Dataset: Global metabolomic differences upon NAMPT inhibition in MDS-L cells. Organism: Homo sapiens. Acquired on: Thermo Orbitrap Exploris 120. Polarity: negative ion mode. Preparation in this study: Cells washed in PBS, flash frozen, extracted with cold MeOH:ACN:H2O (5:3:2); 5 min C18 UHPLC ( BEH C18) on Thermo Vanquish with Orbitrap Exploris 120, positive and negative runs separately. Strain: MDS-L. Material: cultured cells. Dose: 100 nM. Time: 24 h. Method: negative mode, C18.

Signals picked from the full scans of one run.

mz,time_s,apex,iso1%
538.377,203,3.1e4,-
285.098,203,2.9e4,-
295.264,203,1.8e5,21
71.014,203,3.4e4,-
345.155,204,3.3e4,-
403.288,204,3.5e4,-
241.075,204,3.1e4,-
126.905,204,4.1e4,-
98.025,204,3.5e4,-
227.074,204,4.4e4,-
306.196,204,3.5e4,-
279.164,204,2.8e4,-
116.963,205,4.0e4,-
241.996,205,3.0e4,-
168.989,205,8.2e4,-
311.981,205,4.3e4,-
671.298,205,3.0e4,-
116.905,205,2.7e4,-
116.950,205,2.7e4,-
137.892,205,1.0e5,-
459.327,205,4.3e4,-
227.129,205,3.1e4,-
365.137,205,2.6e4,-
145.039,205,2.5e4,-
392.317,205,4.6e4,-
470.261,205,3.8e4,-
116.910,205,3.4e4,-
655.456,205,3.3e4,-
173.118,205,3.2e4,-
320.190,205,2.9e4,-
837.486,206,2.8e4,68
116.895,206,2.5e4,-
146.966,206,1.8e5,-
158.912,206,4.1e4,-
369.259,206,3.6e4,-
551.363,206,3.5e4,-
299.045,206,2.6e4,-
93.021,206,1.4e5,-
185.046,206,4.5e4,-
222.121,206,3.8e4,-
239.060,206,3.5e4,-
171.030,206,3.2e4,-
155.071,206,3.2e4,-
211.061,206,3.0e4,-
242.176,206,2.7e4,-
429.213,206,2.6e4,-
115.076,206,2.5e4,-
701.594,207,1.4e5,-
223.020,207,6.3e4,-
134.047,207,3.0e4,-
71.014,207,2.7e4,-
417.211,207,3.2e4,-
243.160,207,3.0e4,-
249.078,207,3.1e4,-
705.571,207,2.8e4,-
99.926,208,3.3e5,-
395.293,208,3.6e4,-
403.288,208,3.1e4,-
96.009,208,3.0e4,-
199.170,208,2.6e4,-
82.029,208,2.6e4,-
114.936,208,9.9e4,-
257.176,208,2.6e4,-
201.906,208,2.4e5,-
169.087,208,3.2e4,-
172.958,208,2.6e4,-
203.082,208,2.8e5,-
162.914,208,9.8e4,-
249.153,208,3.5e4,-
181.018,208,3.0e4,-
295.264,209,3.3e5,23
136.863,209,2.1e5,-
570.331,209,2.8e4,-
185.045,209,4.2e4,-
69.009,209,3.7e4,-
116.951,209,3.4e4,-
117.021,209,3.0e4,-
83.050,209,2.9e4,-
285.207,209,2.7e4,-
241.996,209,5.1e4,-
625.560,209,4.6e4,-
147.019,209,3.7e4,-
210.044,209,3.0e4,-
259.865,209,2.9e4,-
157.872,210,3.9e4,-
257.067,210,3.1e4,-
246.106,210,2.7e4,-
182.989,210,2.6e4,-
122.024,210,3.1e4,-
138.020,210,2.6e4,-
116.960,210,2.5e4,-
83.025,210,1.1e5,-
369.301,210,6.0e4,-
680.550,210,3.6e4,-
117.019,210,2.8e4,-
367.270,211,4.3e4,-
158.912,211,3.7e4,-
129.976,211,3.2e4,-
273.075,211,3.1e4,-
407.266,211,2.8e4,-
116.911,211,2.8e4,-
345.155,211,2.7e4,-
886.552,211,2.6e4,-
403.325,211,3.2e4,-
145.039,211,3.0e4,-
320.190,211,2.8e4,-
755.526,211,2.8e4,-
119.947,211,1.7e5,-
116.946,211,3.8e4,-
271.082,211,3.6e4,-
128.942,211,3.3e4,-
269.212,211,3.2e4,-
171.048,211,2.9e4,-
354.204,211,2.6e4,-
317.124,212,3.2e4,-
177.913,212,6.1e4,-
171.832,212,4.3e4,-
487.268,212,3.7e4,-
285.098,212,3.7e4,-
536.407,212,3.3e4,-
128.933,212,2.6e4,-
116.906,212,4.9e4,-
116.951,212,4.4e4,-
199.170,212,3.6e4,-
212.911,212,3.5e4,-
116.952,212,2.6e4,-
731.436,212,2.6e4,-
162.866,212,3.4e4,-
299.044,212,2.8e4,-
97.931,212,2.7e4,-
248.973,213,3.6e4,-
137.987,213,3.4e4,-
247.082,213,2.9e4,-
116.035,213,2.8e4,-
73.030,213,2.7e4,-
379.252,213,2.6e4,-
618.484,213,4.0e4,-
517.394,213,3.7e4,-
116.972,213,1.4e5,-
253.217,213,3.1e4,-
720.497,213,2.9e4,-
117.020,213,2.8e4,-
171.832,214,6.7e4,-
367.270,214,4.7e4,-
738.508,214,3.8e4,-
594.220,214,3.6e4,-
269.103,214,3.2e4,-
551.363,214,3.0e4,-
143.021,214,2.9e4,-
611.329,214,2.8e4,-
746.512,214,2.6e4,-
116.964,214,4.3e4,-
237.098,214,4.2e4,-
445.239,214,3.5e4,-
570.331,214,2.9e4,-
306.196,214,3.5e4,-
155.071,214,3.4e4,-
227.129,214,2.8e4,-
243.917,214,2.6e4,-
113.024,214,4.5e4,-
175.887,214,3.8e4,-
655.456,214,3.1e4,-
116.954,214,2.6e4,-
677.550,215,1.3e5,-
590.339,215,3.8e4,-
297.244,215,3.5e4,-
876.506,215,3.2e4,-
303.109,215,2.8e4,-
156.001,215,2.6e4,-
99.926,215,3.6e5,-
207.106,215,3.3e4,-
229.145,215,2.7e4,-
249.985,215,4.4e4,-
79.018,215,4.0e4,-
227.056,215,2.5e4,-
671.299,216,3.6e4,-
513.355,216,3.5e4,-
233.103,216,3.6e4,-
145.039,216,3.4e4,-
145.027,216,3.1e4,-
212.911,216,3.0e4,-
317.124,216,2.9e4,-
94.925,216,8.1e4,-
116.892,216,5.7e4,-
331.140,216,4.7e4,-
211.988,216,3.1e4,-
884.537,216,2.8e4,-
116.943,217,6.3e4,-
119.933,217,9.8e4,-
653.459,217,9.5e4,-
366.222,217,8.0e4,-
136.893,217,7.2e4,-
243.124,217,6.0e4,-
116.913,217,5.2e4,-
759.509,217,4.0e4,-
347.094,217,4.0e4,-
138.890,217,3.9e4,-
731.436,217,3.6e4,-
184.916,217,3.5e4,-
210.044,217,3.4e4,-
183.066,217,2.8e4,-
313.114,217,2.7e4,-
100.926,217,5.1e4,-
342.173,217,5.0e4,-
679.547,217,5.0e4,-
445.239,217,3.8e4,-
121.016,217,2.9e4,-
264.945,217,2.5e4,-
116.972,217,1.1e5,-
396.764,217,3.3e4,-
122.976,217,3.3e4,-
130.957,218,4.3e4,-
116.902,218,4.0e4,-
344.175,218,3.7e4,-
397.255,218,3.1e4,-
285.098,218,2.9e4,-
218.852,218,2.0e5,-
116.951,218,6.6e4,-
116.963,218,5.1e4,-
202.906,218,4.3e4,-
837.486,218,4.2e4,-
273.075,218,2.6e4,-
258.955,218,3.9e4,-
137.987,218,2.9e4,-
114.949,218,3.3e5,-
92.928,218,1.3e5,-
758.659,218,8.1e4,-
116.955,218,3.7e4,-
113.061,218,3.1e4,-
567.536,219,2.5e5,40
341.223,219,1.7e5,-
669.298,219,1.4e5,-
589.469,219,9.2e4,-
429.213,219,5.6e4,-
187.025,219,3.9e4,-
116.898,219,3.2e4,-
269.249,219,3.2e4,-
116.957,219,2.9e4,-
423.182,219,3.0e5,24
445.372,219,3.0e5,24
319.241,219,1.3e5,-
116.893,219,6.6e4,-
177.913,219,6.1e4,-
116.903,219,6.0e4,-
288.778,219,5.1e4,-
185.045,219,4.8e4,-
339.761,219,3.9e4,-
116.863,219,3.4e4,-
248.973,219,2.7e4,-
589.518,219,2.1e5,45
116.972,219,1.2e5,-
523.349,219,1.2e5,-
351.252,219,1.0e5,-
176.884,219,9.1e4,-
317.779,219,6.8e4,-
343.220,219,6.6e4,-
344.886,219,5.3e4,-
289.093,219,4.8e4,-
181.014,219,4.3e4,-
259.864,219,4.0e4,-
654.462,219,3.1e4,-
199.098,219,3.1e4,-
316.779,219,1.7e5,-
383.190,219,5.7e4,-
368.242,219,5.2e4,-
211.988,219,3.5e4,-
137.892,220,1.9e5,-
169.834,220,1.5e5,-
419.151,220,1.3e5,-
321.238,220,7.1e4,-
485.271,220,7.1e4,-
116.947,220,6.5e4,-
331.013,220,3.6e4,-
285.271,220,3.0e5,-
167.837,220,1.7e5,-
153.869,220,1.3e5,-
443.242,220,9.0e4,-
254.852,220,8.6e4,-
421.148,220,8.0e4,-
115.921,220,7.9e4,-
329.270,220,6.5e4,-
116.963,220,6.4e4,-
241.072,220,4.2e4,-
270.797,220,3.6e4,-
201.957,220,2.8e5,-
277.051,220,1.7e5,-
757.657,220,1.3e5,-
218.858,220,7.3e4,-
155.866,220,7.2e4,-
171.832,220,6.8e4,-
116.944,220,6.7e4,-
513.355,220,4.5e4,-
66.018,220,4.2e4,-
347.880,220,3.1e4,-
447.271,221,3.8e4,-
147.959,221,1.9e5,-
343.886,221,1.6e5,-
227.074,221,3.9e4,-
315.109,221,3.4e4,-
132.900,221,2.5e5,-
309.280,221,6.4e4,-
236.817,221,5.3e4,-
259.865,221,3.7e4,-
478.390,221,3.5e4,-
314.805,221,3.3e4,-
235.820,221,3.3e4,-
187.025,221,5.3e4,-
95.952,221,4.7e4,-
174.887,222,2.3e5,-
88.004,222,1.4e5,-
338.761,222,1.1e5,-
160.868,222,8.8e4,-
215.859,222,4.8e4,-
145.027,222,4.0e4,-
347.094,222,3.7e4,-
258.864,222,1.4e5,-
234.820,222,1.2e5,-
116.910,222,7.2e4,-
759.509,222,5.0e4,-
122.976,222,4.5e4,-
147.019,222,4.3e4,-
162.866,222,3.9e4,-
249.985,222,3.8e4,-
136.899,222,3.5e4,-
438.686,222,3.3e4,-
298.857,222,3.0e4,-
214.859,222,3.5e5,-
248.973,222,5.1e4,-
80.002,222,3.4e4,-
202.958,222,2.6e4,-
343.171,222,2.5e5,-
257.846,222,1.8e5,-
345.883,222,1.3e5,-
185.045,222,4.8e4,-
258.992,222,4.4e4,-
152.002,222,3.6e4,-
253.217,222,3.0e4,-
342.178,223,8.4e4,-
525.201,223,7.8e4,-
258.845,223,5.4e4,-
171.832,223,5.1e4,-
219.852,223,3.5e4,-
367.270,223,3.2e4,-
342.173,223,6.0e4,-
199.851,223,5.6e4,-
115.950,224,5.1e4,-
677.449,224,4.7e4,-
243.051,224,4.4e4,-
66.018,224,3.6e4,-
137.987,224,3.1e4,-
306.197,224,7.6e4,-
272.820,224,7.5e4,-
535.413,224,6.8e4,-
371.138,224,6.1e4,-
130.957,224,6.0e4,-
276.054,224,5.9e4,-
69.009,224,4.8e4,-
536.406,224,3.7e4,-
198.932,224,1.9e5,-
160.943,224,1.6e5,-
245.067,224,1.0e5,-
146.046,224,9.2e4,-
157.886,224,8.2e4,-
272.971,224,7.2e4,-
153.032,224,5.6e4,-
222.121,224,4.4e4,-
97.931,224,4.0e4,-
212.979,224,3.6e4,-
365.164,224,1.3e5,-
199.061,224,1.1e5,-
96.009,224,4.7e4,-
315.018,224,4.5e4,-
210.044,225,4.0e5,-
473.385,225,3.3e5,-
245.103,225,3.1e5,-
100.934,225,2.9e5,-
175.061,225,2.8e5,-
131.035,225,2.6e5,-
179.035,225,2.0e5,-
97.066,225,2.0e5,-
273.134,225,1.9e5,-
157.051,225,1.8e5,-
217.072,225,1.7e5,-
229.072,225,1.4e5,-
240.077,225,1.3e5,-
255.088,225,1.3e5,-
102.020,225,1.1e5,-
617.482,225,1.1e5,-
163.040,225,1.1e5,-
184.916,225,1.0e5,-
261.098,225,9.9e4,-
159.030,225,8.1e4,-
347.135,225,7.9e4,-
185.046,225,7.9e4,-
158.082,225,7.1e4,-
169.087,225,6.3e4,-
313.129,225,5.9e4,-
534.354,225,5.9e4,-
275.077,225,5.7e4,-
167.071,225,4.9e4,-
